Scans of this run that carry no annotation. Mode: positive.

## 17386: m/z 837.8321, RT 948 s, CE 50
110.0713 100
228.4224 40
266.6674 28
471.0673 29
519.9415 31

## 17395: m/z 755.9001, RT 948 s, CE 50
81.2265 91
105.7928 93
168.7592 100
465.8160 99

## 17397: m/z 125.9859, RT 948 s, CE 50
67.9383 46
84.9597 68
108.0441 100

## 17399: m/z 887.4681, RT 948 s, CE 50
108.1173 27
110.0714 100
120.0808 63
120.1439 28
129.1023 41
306.8241 32
310.1241 27
332.0872 29

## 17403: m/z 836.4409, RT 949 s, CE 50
110.0714 100
118.3219 42
120.0808 61
128.8510 40
228.4327 50

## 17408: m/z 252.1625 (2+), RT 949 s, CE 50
56.0497 7
84.0442 8
84.0806 100
100.0754 24
117.1020 32
129.1026 12
133.6153 9
169.0968 9
252.1631 9
375.2244 20

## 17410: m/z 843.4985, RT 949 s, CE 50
593.3378 89
720.6312 100

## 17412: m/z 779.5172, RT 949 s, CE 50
407.6028 81
429.3163 90
465.4022 100
467.7397 86
511.0903 91
511.1938 88
603.8767 97
712.0720 79
733.3729 89
765.7263 82

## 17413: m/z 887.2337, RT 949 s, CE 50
643.4900 100

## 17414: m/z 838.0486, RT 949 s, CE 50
110.0718 100
201.2309 43
240.2292 37
372.2006 44

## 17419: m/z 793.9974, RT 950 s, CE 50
89.6679 49
110.0717 100
160.6631 52
369.1997 62
439.9968 48

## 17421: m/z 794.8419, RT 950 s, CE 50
84.0806 100
110.0709 73
210.9397 81
384.7162 59
529.2379 66

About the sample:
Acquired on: Thermo Orbitrap Exploris 240
Sample: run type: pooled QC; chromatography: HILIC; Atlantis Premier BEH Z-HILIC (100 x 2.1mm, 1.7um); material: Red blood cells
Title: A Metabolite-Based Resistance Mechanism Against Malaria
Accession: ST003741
